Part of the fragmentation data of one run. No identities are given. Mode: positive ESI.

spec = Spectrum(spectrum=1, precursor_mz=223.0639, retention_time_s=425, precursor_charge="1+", mz_values=[123.0506, 147.0744, 149.1286, 165.1349, 167.1071, 177.0345, 181.2057, 187.1097, 191.1855, 195.1381, 204.1523, 205.1348, 206.9926, 209.0021], intensity_values=[3, 5, 3, 7, 5, 28, 3, 4, 6, 4, 4, 49, 100, 6])

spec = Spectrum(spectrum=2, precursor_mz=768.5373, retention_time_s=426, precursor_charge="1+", mz_values=[393.3898, 410.2829, 465.4819, 501.3535, 605.7346, 626.3752, 627.6104, 640.5461, 681.7197, 692.5250, 739.7625, 750.5355, 751.5546, 752.6101], intensity_values=[76, 24, 24, 27, 25, 29, 67, 29, 26, 29, 26, 36, 100, 25])

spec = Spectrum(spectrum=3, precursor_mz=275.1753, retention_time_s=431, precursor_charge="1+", mz_values=[149.0748, 153.1241, 201.1507, 215.1628, 217.1291, 218.1602, 219.1022, 229.2023, 233.1332, 239.1653, 243.1550, 247.1212, 257.1468, 258.1024], intensity_values=[14, 8, 6, 12, 12, 8, 100, 11, 16, 7, 9, 18, 69, 8])

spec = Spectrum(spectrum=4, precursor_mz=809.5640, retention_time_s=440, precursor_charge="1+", mz_values=[376.3914, 416.2012, 432.3293, 433.3437, 434.2867, 498.3892, 624.6456, 744.3763, 749.4586, 773.3136, 777.4824, 779.3997, 791.5179, 792.4930], intensity_values=[12, 11, 16, 21, 100, 8, 22, 7, 9, 8, 23, 8, 22, 8])

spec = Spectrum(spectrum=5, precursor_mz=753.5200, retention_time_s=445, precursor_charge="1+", mz_values=[109.9009, 112.1260, 117.0229, 169.8010, 202.8458, 301.3342, 302.1828, 376.2593, 377.2621, 378.2646, 379.0149, 410.2702, 728.6094, 750.9099], intensity_values=[6, 7, 6, 6, 6, 6, 12, 61, 100, 62, 6, 6, 6, 7])

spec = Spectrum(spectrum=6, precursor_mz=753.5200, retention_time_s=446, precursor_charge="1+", mz_values=[376.2679, 377.2753, 378.2842], intensity_values=[57, 100, 60])

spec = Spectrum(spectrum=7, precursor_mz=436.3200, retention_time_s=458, mz_values=[98.9576, 98.9844, 187.0434, 215.8097, 289.9651, 372.2379, 376.2603, 377.2621, 378.2656, 396.0291, 419.2066, 419.3768], intensity_values=[2, 4, 2, 2, 3, 3, 14, 100, 4, 3, 9, 3])

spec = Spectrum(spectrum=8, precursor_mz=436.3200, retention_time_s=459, mz_values=[376.3077, 377.2887, 378.2593, 418.3625, 419.2324], intensity_values=[24, 100, 8, 4, 40])

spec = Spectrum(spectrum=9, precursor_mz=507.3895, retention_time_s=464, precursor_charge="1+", mz_values=[132.0834, 132.8775, 376.3180, 377.2440, 378.2787, 395.3810, 419.2999, 420.3973, 447.2766, 449.3216, 471.4455, 475.3762, 489.3457, 490.4024], intensity_values=[100, 4, 36, 5, 2, 8, 3, 3, 6, 5, 4, 6, 32, 5])

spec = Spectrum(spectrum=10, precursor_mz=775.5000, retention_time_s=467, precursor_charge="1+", mz_values=[171.1375, 172.1409, 398.2405, 399.2440, 400.2467], intensity_values=[7, 3, 62, 100, 60])

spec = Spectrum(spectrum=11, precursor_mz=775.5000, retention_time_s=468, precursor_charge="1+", mz_values=[398.3252, 399.3124, 400.2900, 401.1617, 758.5892], intensity_values=[59, 100, 59, 2, 4])

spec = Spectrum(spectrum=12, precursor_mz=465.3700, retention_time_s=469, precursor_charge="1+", mz_values=[90.1187, 95.8888, 97.8857, 102.0914, 106.8925, 137.0201, 141.1039, 165.0345, 169.8517, 325.4045, 372.8325, 376.2507, 378.2650, 381.2661], intensity_values=[51, 29, 36, 36, 29, 36, 31, 34, 32, 30, 29, 100, 34, 29])

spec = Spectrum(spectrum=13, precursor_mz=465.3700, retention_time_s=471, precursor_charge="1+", mz_values=[333.2536, 335.2927, 365.3171, 376.3690, 377.3369, 378.3443, 405.3428, 407.3171, 420.4086, 433.2533, 446.7572, 447.4023, 448.2687, 465.3711], intensity_values=[7, 10, 6, 38, 74, 100, 20, 9, 7, 13, 6, 34, 6, 66])

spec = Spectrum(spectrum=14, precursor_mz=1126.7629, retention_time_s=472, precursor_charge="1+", mz_values=[419.3161, 543.4019, 551.5433, 841.1436, 854.5836, 862.5133, 911.8068, 928.1002, 936.7751, 1039.9250, 1041.2908, 1109.1599, 1110.0189, 1110.8088], intensity_values=[50, 37, 58, 30, 41, 69, 46, 31, 35, 78, 33, 100, 44, 32])

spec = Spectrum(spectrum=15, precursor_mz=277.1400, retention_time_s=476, mz_values=[149.0143, 177.1643, 189.2199, 203.0423, 205.0511, 217.1305, 219.0902, 220.1566, 221.1027, 231.2159, 245.0985, 247.1615, 249.2498, 259.1486], intensity_values=[76, 3, 4, 100, 44, 5, 6, 3, 10, 5, 4, 23, 5, 43])

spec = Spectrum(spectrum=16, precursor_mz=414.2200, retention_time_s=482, mz_values=[255.1125, 269.2112, 313.3141, 327.0867, 330.2583, 339.2395, 353.3030, 354.2759, 369.2883, 379.3052, 381.2722, 382.3147, 396.3018, 397.2284], intensity_values=[9, 7, 11, 12, 8, 10, 12, 16, 12, 28, 8, 15, 73, 100])

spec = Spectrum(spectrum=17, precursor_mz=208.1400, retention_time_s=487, mz_values=[123.0804, 125.0709, 135.0804, 149.0960, 150.0990, 151.0754, 152.0786, 161.0960, 162.0992, 163.1116, 165.0908, 190.1329, 191.1176, 208.1439], intensity_values=[1, 11, 2, 3, 1, 4, 1, 2, 1, 1, 2, 1, 2, 100])

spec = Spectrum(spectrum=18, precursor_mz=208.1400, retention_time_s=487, mz_values=[123.1347, 126.0884, 131.1116, 134.1773, 135.0461, 138.1798, 140.0515, 152.1221, 163.2031, 166.2069, 176.1841, 180.2180, 190.1921, 193.1111], intensity_values=[2, 3, 4, 3, 3, 3, 4, 5, 7, 8, 5, 100, 63, 6])

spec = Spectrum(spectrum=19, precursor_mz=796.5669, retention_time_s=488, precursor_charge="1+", mz_values=[399.3845, 421.4241, 457.3799, 569.5803, 622.3608, 716.6061, 725.3345, 743.8076, 758.6581, 761.5659, 764.4753, 778.4988, 779.2482, 779.8501], intensity_values=[23, 100, 25, 18, 15, 23, 16, 16, 20, 34, 20, 50, 26, 19])

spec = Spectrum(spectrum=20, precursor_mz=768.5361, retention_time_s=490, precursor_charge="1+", mz_values=[156.9094, 223.7972, 376.3940, 393.4763, 432.3356, 492.4597, 494.1699, 650.6705, 676.1969, 737.5205, 749.6184, 750.5291, 751.6033], intensity_values=[7, 4, 39, 27, 12, 32, 8, 24, 13, 15, 13, 48, 100])

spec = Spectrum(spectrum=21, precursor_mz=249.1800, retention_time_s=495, mz_values=[127.0902, 135.0731, 147.1255, 149.0986, 173.1517, 175.1259, 189.1693, 191.1768, 203.2009, 207.1856, 213.1879, 217.1363, 221.2184, 231.2227], intensity_values=[50, 6, 6, 14, 5, 8, 58, 19, 27, 25, 37, 6, 45, 100])

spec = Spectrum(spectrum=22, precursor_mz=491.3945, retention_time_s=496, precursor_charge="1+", mz_values=[116.1413, 171.1046, 376.3485, 389.3761, 403.2934, 415.4079, 431.3097, 432.2447, 433.3611, 459.3372, 473.3146, 474.3576, 482.7337, 491.3990], intensity_values=[82, 12, 100, 6, 6, 6, 13, 6, 18, 16, 43, 11, 11, 25])

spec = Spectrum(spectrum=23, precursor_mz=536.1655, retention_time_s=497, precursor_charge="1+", mz_values=[149.0447, 167.0553, 221.0838, 223.0631, 225.0426, 239.0944, 281.0508, 299.0614, 326.9652, 341.0174, 344.9758, 355.0694, 359.0281, 415.0361], intensity_values=[61, 19, 11, 8, 8, 7, 55, 100, 7, 7, 34, 3, 14, 15])

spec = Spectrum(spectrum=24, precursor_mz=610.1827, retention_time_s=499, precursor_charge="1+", mz_values=[149.0447, 167.0553, 221.0839, 225.0427, 239.0945, 266.9983, 281.0509, 285.0093, 299.0614, 344.9759, 355.0695, 400.9841, 415.0361, 418.9948], intensity_values=[16, 6, 24, 3, 16, 3, 12, 27, 20, 5, 100, 10, 9, 8])

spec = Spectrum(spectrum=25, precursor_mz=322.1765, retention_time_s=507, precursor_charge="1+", mz_values=[219.2453, 220.2027, 237.1991, 238.2272, 262.3281, 266.2156, 276.2534, 290.3039, 292.3203, 294.2820, 303.3044, 304.2559, 305.2496, 307.3431], intensity_values=[7, 6, 6, 8, 5, 35, 6, 100, 8, 7, 39, 90, 28, 6])

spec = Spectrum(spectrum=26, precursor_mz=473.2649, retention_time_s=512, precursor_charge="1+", mz_values=[253.2394, 265.2313, 283.2573, 343.3021, 372.2516, 399.4358, 413.4045, 415.2966, 425.4983, 426.3919, 441.3522, 454.4114, 455.3513, 456.3334], intensity_values=[22, 24, 28, 13, 29, 14, 27, 23, 19, 25, 48, 24, 100, 38])

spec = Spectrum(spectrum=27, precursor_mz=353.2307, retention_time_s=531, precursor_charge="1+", mz_values=[123.0578, 171.1202, 225.1197, 237.1620, 265.2432, 277.2685, 279.1779, 293.2024, 295.2709, 307.3235, 317.2437, 321.2019, 335.2352, 336.2426], intensity_values=[6, 8, 5, 5, 7, 7, 8, 19, 9, 17, 17, 20, 100, 7])

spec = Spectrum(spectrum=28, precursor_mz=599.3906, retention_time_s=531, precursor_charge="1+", mz_values=[102.0913, 123.1168, 128.1069, 166.1588, 184.1692, 202.1070, 216.1226, 242.1382, 298.2010, 302.1959, 385.2691, 416.2273, 467.3471, 599.3897], intensity_values=[47, 8, 3, 2, 5, 3, 36, 2, 15, 8, 18, 8, 4, 100])

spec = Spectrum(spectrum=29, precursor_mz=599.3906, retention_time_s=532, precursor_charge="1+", mz_values=[166.1533, 184.1616, 216.0765, 298.1696, 302.1636, 385.2701, 411.3012, 416.2519, 424.4026, 467.3919, 538.2883, 539.3858, 567.4695, 581.3735], intensity_values=[5, 6, 54, 98, 31, 94, 4, 56, 4, 100, 8, 4, 4, 13])

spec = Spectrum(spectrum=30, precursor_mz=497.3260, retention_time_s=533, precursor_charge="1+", mz_values=[116.1061, 123.0413, 123.0800, 123.1163, 137.0571, 163.0716, 181.0829, 195.0990, 219.1343, 323.2155, 361.1651, 376.2578, 379.2375, 410.2196], intensity_values=[11, 8, 7, 8, 7, 7, 6, 13, 6, 10, 8, 8, 6, 100])

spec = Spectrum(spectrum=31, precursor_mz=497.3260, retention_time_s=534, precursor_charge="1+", mz_values=[309.2951, 367.3656, 379.2894, 409.3464, 410.2335, 423.4014, 437.3463, 439.3781, 451.4005, 461.2594, 465.2458, 479.3887, 480.5438, 497.3260], intensity_values=[10, 13, 17, 13, 100, 11, 30, 27, 12, 13, 25, 82, 42, 97])

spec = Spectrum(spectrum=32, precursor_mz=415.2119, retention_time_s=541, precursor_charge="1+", mz_values=[91.0907, 119.0267, 126.9949, 133.0332, 247.0729, 259.1128, 277.0717, 279.1173, 295.1214, 299.2003, 369.0424, 383.3158, 396.3044, 397.2842], intensity_values=[2, 100, 7, 6, 4, 2, 9, 4, 35, 3, 2, 3, 3, 11])

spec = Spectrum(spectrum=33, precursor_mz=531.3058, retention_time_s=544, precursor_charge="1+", mz_values=[156.0983, 376.4010, 387.3126, 391.3448, 401.1473, 418.3395, 430.2153, 471.1348, 473.4338, 495.3616, 498.4530, 499.3372, 513.4651, 514.3607], intensity_values=[14, 53, 24, 25, 14, 27, 15, 50, 30, 24, 17, 38, 100, 43])

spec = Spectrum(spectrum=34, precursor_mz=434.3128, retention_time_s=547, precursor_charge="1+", mz_values=[97.0653, 98.9848, 115.0753, 129.0908, 140.1075, 202.1087, 211.8737, 249.1594, 334.7274, 350.2429, 376.2596, 416.2895, 422.8462, 434.3123], intensity_values=[4, 10, 85, 60, 5, 7, 4, 11, 12, 61, 100, 73, 4, 49])

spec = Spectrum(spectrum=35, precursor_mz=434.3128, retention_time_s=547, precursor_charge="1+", mz_values=[209.2487, 322.1368, 323.0727, 333.6646, 334.7417, 350.3747, 357.2581, 374.3026, 376.3250, 384.8369, 388.4090, 415.6528, 416.3811, 417.3211], intensity_values=[2, 3, 4, 3, 5, 2, 4, 3, 47, 3, 3, 3, 95, 100])

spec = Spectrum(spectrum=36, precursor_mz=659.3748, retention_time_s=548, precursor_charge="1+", mz_values=[425.1305, 529.4578, 547.5552, 569.1715, 573.4817, 583.4327, 587.2580, 598.2331, 599.4673, 601.3323, 613.5932, 627.4880, 641.4571, 642.5219], intensity_values=[17, 21, 29, 17, 16, 17, 19, 16, 52, 44, 18, 50, 100, 32])

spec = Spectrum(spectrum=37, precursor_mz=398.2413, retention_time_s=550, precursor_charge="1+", mz_values=[139.0892, 267.3226, 281.2679, 335.2995, 338.3302, 339.0596, 340.3282, 353.1974, 362.2433, 363.3387, 366.3045, 368.4038, 380.3943, 381.2759], intensity_values=[5, 6, 5, 18, 16, 6, 21, 47, 18, 33, 14, 7, 86, 100])

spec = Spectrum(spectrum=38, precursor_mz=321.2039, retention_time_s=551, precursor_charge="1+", mz_values=[245.1316, 245.9377, 289.1889, 291.1783, 303.2303, 321.2043], intensity_values=[100, 3, 5, 11, 8, 5])

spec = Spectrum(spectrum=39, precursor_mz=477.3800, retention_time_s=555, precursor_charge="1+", mz_values=[102.1281, 364.4235, 376.3340, 377.3859, 390.3256, 417.3238, 419.3998, 431.4427, 433.4948, 439.4812, 441.4728, 445.4073, 459.3617, 460.3575], intensity_values=[100, 11, 26, 4, 36, 8, 9, 4, 5, 23, 5, 10, 35, 24])

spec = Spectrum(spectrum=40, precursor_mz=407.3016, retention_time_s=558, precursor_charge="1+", mz_values=[304.1792, 305.1631, 306.1949, 307.1627, 347.2593, 349.3390, 361.2701, 371.2637, 375.2625, 376.2621, 389.2658, 390.2911], intensity_values=[6, 14, 7, 15, 3, 3, 3, 2, 4, 5, 23, 100])

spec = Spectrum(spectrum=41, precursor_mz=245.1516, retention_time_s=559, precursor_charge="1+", mz_values=[123.1337, 135.1404, 149.0319, 175.1726, 185.2157, 187.1709, 189.1392, 199.1997, 201.1281, 203.1776, 213.1617, 217.1786, 227.1232, 228.1672], intensity_values=[9, 10, 22, 18, 10, 39, 44, 14, 21, 46, 11, 59, 100, 13])

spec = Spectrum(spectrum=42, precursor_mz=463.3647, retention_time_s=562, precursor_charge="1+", mz_values=[376.2730, 377.1420, 403.3011, 404.3078, 405.3021, 407.1805, 431.4032, 445.2820, 446.2701], intensity_values=[100, 3, 3, 2, 4, 16, 3, 13, 11])

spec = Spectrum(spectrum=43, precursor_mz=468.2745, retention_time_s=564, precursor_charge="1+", mz_values=[337.2972, 394.3155, 407.3818, 408.2546, 409.3180, 410.3647, 422.4101, 432.4554, 433.3743, 436.2624, 449.4553, 450.3240, 451.2567, 468.2792], intensity_values=[13, 10, 16, 14, 13, 52, 11, 14, 24, 13, 42, 100, 51, 67])

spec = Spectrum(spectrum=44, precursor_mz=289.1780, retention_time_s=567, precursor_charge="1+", mz_values=[106.1374, 149.0478, 167.1314, 215.2667, 229.1172, 231.2269, 233.1840, 243.2722, 245.2698, 253.2526, 259.2180, 261.2151, 271.2355, 272.2294], intensity_values=[11, 16, 11, 8, 11, 10, 16, 15, 7, 10, 74, 23, 100, 6])

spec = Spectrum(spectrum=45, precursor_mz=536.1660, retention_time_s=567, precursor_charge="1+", mz_values=[149.0447, 167.0552, 221.0838, 223.0631, 225.0423, 239.0944, 281.0508, 299.0614, 326.9649, 341.0173, 344.9759, 359.0280, 415.0359, 503.1059], intensity_values=[50, 16, 10, 10, 4, 6, 57, 100, 4, 8, 20, 15, 43, 3])

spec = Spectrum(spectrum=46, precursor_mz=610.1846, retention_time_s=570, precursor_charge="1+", mz_values=[149.0447, 167.0552, 221.0838, 225.0423, 239.0944, 266.9991, 281.0508, 285.0093, 299.0614, 344.9757, 355.0694, 400.9843, 415.0362, 418.9950], intensity_values=[15, 5, 25, 3, 16, 3, 13, 26, 23, 5, 100, 11, 10, 8])

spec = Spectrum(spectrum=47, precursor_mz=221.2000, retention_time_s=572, mz_values=[135.0802, 149.0594, 151.0751, 161.0959, 165.0544, 165.0908, 175.1115, 179.1065, 193.0858, 193.1219, 203.1067, 203.1430, 203.1791, 221.2012], intensity_values=[1, 1, 1, 1, 1, 3, 1, 1, 1, 1, 1, 2, 1, 100])

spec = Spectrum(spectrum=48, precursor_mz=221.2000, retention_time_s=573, mz_values=[119.1164, 133.1375, 135.1378, 137.1624, 149.1946, 151.1213, 161.1244, 163.2019, 165.0674, 177.1526, 179.1570, 193.2250, 203.1378, 203.7838], intensity_values=[4, 5, 9, 8, 7, 7, 12, 11, 36, 7, 16, 16, 100, 7])

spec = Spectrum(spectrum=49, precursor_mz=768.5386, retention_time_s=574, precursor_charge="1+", mz_values=[485.2855, 495.4413, 627.6022, 683.3474, 708.6051, 710.5471, 724.4474, 728.3138, 733.4515, 735.8762, 736.6556, 738.5205, 750.6052, 751.5975], intensity_values=[18, 17, 38, 24, 33, 14, 19, 29, 61, 14, 31, 25, 100, 74])

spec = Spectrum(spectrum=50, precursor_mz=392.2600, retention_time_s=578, mz_values=[207.1125, 308.1967, 374.2434], intensity_values=[2, 100, 52])

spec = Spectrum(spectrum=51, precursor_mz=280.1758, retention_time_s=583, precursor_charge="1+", mz_values=[89.0794, 144.9605, 148.9345, 150.9870, 168.1071, 206.2173, 207.1342, 221.2315, 222.2426, 234.1472, 244.2697, 261.2025, 262.2441, 263.1329], intensity_values=[23, 100, 8, 30, 7, 18, 26, 6, 17, 15, 9, 23, 82, 87])

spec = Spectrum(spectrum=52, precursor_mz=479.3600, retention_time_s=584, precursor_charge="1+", mz_values=[367.0522, 376.2932, 391.4012, 392.2812, 393.1299, 421.3889, 423.1560, 424.0641, 447.2061, 461.3328, 462.3057], intensity_values=[3, 2, 2, 100, 3, 2, 48, 2, 10, 6, 2])

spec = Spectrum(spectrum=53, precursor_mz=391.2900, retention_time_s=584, mz_values=[149.0595, 161.0359, 222.1234, 289.1780, 290.1580, 292.2018, 306.1808, 307.1874, 335.0429, 373.2350], intensity_values=[3, 3, 3, 100, 4, 2, 41, 66, 3, 11])

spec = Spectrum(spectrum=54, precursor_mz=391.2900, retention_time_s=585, mz_values=[149.0813, 167.0770, 261.2417, 279.1476, 289.2427, 290.2769, 306.2355, 307.2277, 331.3240, 333.3087, 345.2924, 355.3593, 359.2091, 373.2923], intensity_values=[15, 3, 4, 20, 100, 4, 9, 24, 3, 4, 3, 3, 10, 30])

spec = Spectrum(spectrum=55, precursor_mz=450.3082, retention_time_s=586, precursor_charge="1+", mz_values=[123.0805, 182.0980, 195.1369, 243.2683, 308.1964, 374.2431, 376.2604, 377.2621, 392.2538], intensity_values=[3, 2, 3, 2, 63, 40, 6, 42, 100])

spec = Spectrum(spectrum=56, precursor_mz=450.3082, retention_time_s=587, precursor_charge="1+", mz_values=[376.3533, 377.3619, 391.3719, 392.3492, 404.3681, 405.3467, 415.2697, 418.3388, 431.6789, 432.4096, 433.4163], intensity_values=[21, 15, 4, 100, 4, 6, 2, 3, 3, 11, 7])

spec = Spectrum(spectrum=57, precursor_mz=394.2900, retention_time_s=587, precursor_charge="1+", mz_values=[207.1122, 208.1158, 308.1964, 309.1999, 310.2025, 374.2437, 376.2496], intensity_values=[2, 3, 15, 49, 100, 4, 59])

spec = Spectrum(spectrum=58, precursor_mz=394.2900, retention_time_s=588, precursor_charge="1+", mz_values=[309.2250, 310.2371, 374.2913, 375.3425, 376.2903, 377.2957], intensity_values=[4, 10, 6, 13, 100, 31])

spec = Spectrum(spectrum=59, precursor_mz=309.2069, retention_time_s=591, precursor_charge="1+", mz_values=[102.0912, 115.0389, 123.0553, 140.1435, 207.1123, 208.1159, 221.1165, 224.1389, 225.1423, 226.1273, 253.1423, 277.1773, 281.1164, 291.1912], intensity_values=[18, 4, 6, 4, 92, 100, 12, 85, 84, 4, 10, 7, 5, 12])

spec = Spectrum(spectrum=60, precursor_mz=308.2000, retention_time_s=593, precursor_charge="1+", mz_values=[207.1399, 207.8402, 224.1805, 225.1451, 290.2306, 291.2120], intensity_values=[100, 4, 51, 13, 18, 16])

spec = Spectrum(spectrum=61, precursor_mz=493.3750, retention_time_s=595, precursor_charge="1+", mz_values=[102.0632, 118.0926, 261.1740, 363.2485, 380.2696, 381.3435, 392.2628, 393.2238, 433.2908, 435.2192, 457.4281, 461.4449, 475.3767, 476.3683], intensity_values=[54, 4, 3, 3, 31, 19, 100, 4, 4, 10, 3, 4, 21, 8])

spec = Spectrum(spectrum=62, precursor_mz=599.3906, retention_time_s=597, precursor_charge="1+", mz_values=[123.1168, 166.1589, 184.1692, 202.1069, 216.1226, 242.1380, 285.1806, 298.2010, 302.1958, 385.2691, 459.2697, 467.3464, 499.3006, 599.3897], intensity_values=[5, 4, 49, 2, 38, 2, 4, 36, 8, 18, 4, 2, 16, 100])

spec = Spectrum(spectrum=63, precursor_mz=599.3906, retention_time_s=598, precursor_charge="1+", mz_values=[184.1464, 216.1176, 298.2294, 302.2335, 385.3125, 459.4193, 467.4230, 499.3798, 539.3779, 541.4100, 554.4540, 567.5446, 581.3644, 582.4467], intensity_values=[47, 34, 100, 16, 24, 8, 30, 61, 3, 5, 3, 3, 7, 4])

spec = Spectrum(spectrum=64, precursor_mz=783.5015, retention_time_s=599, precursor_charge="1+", mz_values=[374.3170, 391.4431, 392.2683, 409.0125, 525.3767, 611.4279, 653.4954, 698.3721, 725.5525, 747.3823, 751.5490, 764.7278, 765.5269, 766.5624], intensity_values=[14, 5, 100, 6, 5, 6, 7, 6, 6, 7, 14, 5, 25, 10])

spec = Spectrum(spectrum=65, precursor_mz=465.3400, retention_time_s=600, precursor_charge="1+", mz_values=[90.1188, 308.1964, 374.2430, 392.2535], intensity_values=[2, 69, 41, 100])

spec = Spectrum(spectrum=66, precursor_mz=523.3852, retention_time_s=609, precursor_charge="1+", mz_values=[132.0930, 385.3347, 392.4266, 393.3712, 410.4186, 436.3876, 449.3951, 463.3761, 465.3290, 487.3881, 491.4037, 505.3273, 506.2498, 514.3119], intensity_values=[100, 4, 4, 3, 3, 10, 3, 7, 10, 4, 7, 41, 8, 3])

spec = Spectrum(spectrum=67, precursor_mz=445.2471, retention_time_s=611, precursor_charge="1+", mz_values=[295.1623, 313.2745, 341.1926, 371.2643, 385.1129, 387.3507, 409.3405, 413.3037, 426.3650, 427.3060, 428.3305, 429.1466, 429.8210, 436.9089], intensity_values=[3, 3, 6, 5, 4, 3, 3, 4, 4, 18, 9, 100, 4, 3])

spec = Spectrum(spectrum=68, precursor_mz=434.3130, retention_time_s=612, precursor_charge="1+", mz_values=[166.1717, 322.1250, 323.0425, 333.4101, 350.2745, 374.3632, 376.3184, 388.4719, 389.2972, 392.3270, 402.3184, 416.4127, 417.3637, 425.9163], intensity_values=[13, 16, 28, 9, 23, 15, 71, 13, 18, 36, 22, 100, 91, 53])

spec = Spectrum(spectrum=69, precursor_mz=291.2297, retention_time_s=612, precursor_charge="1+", mz_values=[151.0726, 221.1507, 291.2289], intensity_values=[10, 100, 28])

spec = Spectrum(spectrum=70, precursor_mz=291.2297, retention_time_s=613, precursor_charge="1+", mz_values=[207.1474, 221.1732, 221.9569, 235.1647, 273.2090], intensity_values=[2, 100, 3, 2, 11])

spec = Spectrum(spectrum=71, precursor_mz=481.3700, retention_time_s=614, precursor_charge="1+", mz_values=[351.3427, 365.3054, 392.3898, 393.2828, 394.2943, 421.2922, 422.4322, 423.3249, 445.3163, 449.3401, 463.0787, 464.4445], intensity_values=[2, 2, 21, 100, 95, 8, 3, 3, 3, 4, 14, 3])

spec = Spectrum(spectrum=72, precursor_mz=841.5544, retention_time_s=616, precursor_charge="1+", mz_values=[409.4146, 450.1687, 469.3101, 655.7028, 656.7667, 711.4523, 743.7495, 754.6063, 781.5240, 784.0664, 797.6478, 806.8104, 823.6779, 824.6237], intensity_values=[4, 13, 4, 13, 100, 7, 6, 8, 6, 4, 5, 11, 16, 23])

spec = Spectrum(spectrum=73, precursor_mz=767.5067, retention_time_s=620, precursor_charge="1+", mz_values=[374.3637, 376.2997, 392.2911, 433.3993, 585.5194, 669.6515, 677.1477, 691.5990, 707.4791, 709.3625, 723.1639, 735.5758, 749.4769, 750.4443], intensity_values=[9, 12, 100, 9, 12, 35, 8, 9, 16, 33, 14, 9, 28, 20])

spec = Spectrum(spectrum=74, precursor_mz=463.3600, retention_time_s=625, mz_values=[102.1277, 109.1013, 113.0601, 123.0807, 149.0598, 163.0758, 186.0743, 251.1612, 376.2596, 407.1359, 409.4418, 460.7188, 463.3659], intensity_values=[11, 3, 3, 4, 3, 2, 2, 3, 100, 5, 2, 2, 54])

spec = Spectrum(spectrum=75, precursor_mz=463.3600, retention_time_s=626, mz_values=[376.3236, 390.4196, 403.3284, 404.4158, 405.3741, 406.2527, 407.2156, 417.2645, 427.4241, 431.3809, 444.2321, 445.3929, 446.2031, 463.3577], intensity_values=[100, 4, 11, 4, 8, 5, 12, 4, 5, 7, 3, 45, 70, 32])

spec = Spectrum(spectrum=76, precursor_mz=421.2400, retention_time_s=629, mz_values=[319.1908, 320.1168, 337.1914, 375.3371, 376.2780, 377.1048, 403.2905], intensity_values=[100, 4, 16, 7, 80, 3, 7])

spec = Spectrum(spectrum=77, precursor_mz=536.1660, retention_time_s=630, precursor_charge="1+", mz_values=[144.1381, 149.0447, 167.0553, 221.0839, 223.0633, 225.0426, 239.0943, 281.0509, 299.0615, 326.9650, 341.0174, 344.9760, 359.0281, 415.0360], intensity_values=[5, 59, 19, 10, 8, 7, 7, 56, 100, 7, 6, 31, 14, 18])

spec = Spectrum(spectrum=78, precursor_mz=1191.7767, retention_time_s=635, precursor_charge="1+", mz_values=[598.7630, 763.8611, 771.5847, 820.5251, 832.5232, 846.5500, 856.6267, 907.5844, 1029.9741, 1104.9719, 1116.4934, 1146.0541, 1159.4840, 1173.8744], intensity_values=[67, 61, 32, 41, 31, 36, 40, 60, 33, 99, 36, 42, 100, 99])

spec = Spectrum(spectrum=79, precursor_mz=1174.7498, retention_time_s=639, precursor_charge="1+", mz_values=[508.4808, 598.3405, 647.4506, 807.7349, 934.5333, 1014.2810, 1020.7885, 1056.7094, 1086.8240, 1114.7018, 1128.5072, 1151.8003, 1156.7051, 1166.3718], intensity_values=[37, 39, 20, 27, 35, 26, 35, 34, 16, 19, 23, 36, 100, 23])

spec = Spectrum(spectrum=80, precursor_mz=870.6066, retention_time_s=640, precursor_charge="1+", mz_values=[499.1832, 566.2031, 586.3594, 685.7762, 783.7449, 803.7113, 805.6543, 821.6677, 830.4285, 835.6613, 839.6500, 852.5468, 853.5780, 861.6429], intensity_values=[33, 30, 53, 80, 82, 89, 36, 38, 46, 30, 29, 90, 100, 79])

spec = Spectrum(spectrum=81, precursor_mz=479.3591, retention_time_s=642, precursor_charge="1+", mz_values=[141.8599, 182.1728, 275.9657, 278.2953, 308.1967, 336.1141, 374.2432, 392.2538, 460.7245, 479.3613], intensity_values=[2, 2, 2, 2, 64, 2, 40, 100, 3, 5])

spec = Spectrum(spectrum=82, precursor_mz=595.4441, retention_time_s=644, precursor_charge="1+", mz_values=[144.0451, 204.1317, 392.3212, 507.4043, 519.3005, 521.4843, 535.3997, 537.4077, 538.6019, 559.4693, 563.4150, 564.6434, 577.4703, 578.3629], intensity_values=[100, 74, 5, 7, 5, 5, 59, 11, 4, 7, 10, 4, 28, 12])

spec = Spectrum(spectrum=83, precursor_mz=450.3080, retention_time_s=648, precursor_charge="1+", mz_values=[106.8922, 154.1407, 306.1411, 308.1965, 355.1966, 374.2430, 377.2626, 392.2535, 397.0589, 450.3035], intensity_values=[3, 2, 2, 58, 2, 39, 6, 100, 2, 8])

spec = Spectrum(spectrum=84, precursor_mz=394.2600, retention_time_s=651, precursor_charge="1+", mz_values=[281.1761, 282.1791, 308.2982, 309.1903, 310.2028, 374.3549, 375.3076, 376.2837, 377.2425], intensity_values=[10, 6, 3, 7, 11, 6, 30, 100, 7])

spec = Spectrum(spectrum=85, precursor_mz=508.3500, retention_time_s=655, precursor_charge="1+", mz_values=[97.0650, 101.0606, 106.8932, 116.1072, 135.0803, 173.0958, 175.9480, 185.0020, 223.1323, 260.8911, 379.1682, 426.9809, 489.9526, 490.9457], intensity_values=[8, 9, 8, 15, 35, 13, 24, 8, 100, 8, 8, 10, 24, 74])

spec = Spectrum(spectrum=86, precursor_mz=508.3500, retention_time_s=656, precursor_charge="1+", mz_values=[223.1370, 421.3560, 448.1672, 450.3747, 490.4848, 491.3377], intensity_values=[13, 7, 4, 3, 16, 100])

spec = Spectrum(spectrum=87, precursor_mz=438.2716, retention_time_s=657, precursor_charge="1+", mz_values=[298.2516, 338.3084, 339.3508, 365.3078, 379.2387, 381.2507, 383.2363, 393.2971, 394.2824, 403.4536, 407.3713, 421.2834, 422.2557, 422.9098], intensity_values=[2, 3, 4, 2, 5, 3, 4, 6, 20, 2, 4, 24, 100, 5])

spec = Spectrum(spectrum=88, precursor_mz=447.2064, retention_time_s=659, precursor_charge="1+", mz_values=[95.0257, 147.1165, 161.0726, 165.0310, 241.0620, 297.1250, 335.0801, 353.1873, 391.1429, 447.2050], intensity_values=[5, 4, 3, 53, 15, 24, 2, 100, 39, 73])

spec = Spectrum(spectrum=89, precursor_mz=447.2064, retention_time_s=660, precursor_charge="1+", mz_values=[289.1529, 307.2538, 312.1524, 335.1633, 353.1982, 387.2373, 389.2824, 391.1408, 392.1063, 415.2845, 428.3069, 429.2958, 430.2992, 431.0973], intensity_values=[4, 3, 3, 3, 69, 3, 4, 100, 3, 6, 3, 21, 6, 30])

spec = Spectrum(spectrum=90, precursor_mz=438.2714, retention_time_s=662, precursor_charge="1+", mz_values=[96.0808, 97.0844, 106.8934, 123.1151, 169.1339, 291.1902, 298.2004, 308.1970, 309.1998, 338.2320, 374.2428, 375.2465, 392.2556, 393.2576], intensity_values=[33, 8, 5, 3, 10, 4, 21, 30, 54, 70, 6, 50, 10, 100])

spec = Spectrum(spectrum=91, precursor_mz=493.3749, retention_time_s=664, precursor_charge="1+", mz_values=[102.0605, 215.0760, 392.2758, 399.2979, 417.3423, 433.2640, 435.3322, 447.3207, 449.4395, 457.4169, 461.3295, 475.2847, 476.2534, 484.7868], intensity_values=[66, 8, 100, 8, 28, 35, 26, 9, 8, 10, 18, 96, 57, 9])

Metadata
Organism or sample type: Homo sapiens
Instrument: LTQ Orbitrap Velos
Sample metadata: material: primary lung fibroblasts; time: 12 h; method: lipidomics LC-MS/MS, HSST3 column, positive mode; treatment: icMERS-CoV infection
Study: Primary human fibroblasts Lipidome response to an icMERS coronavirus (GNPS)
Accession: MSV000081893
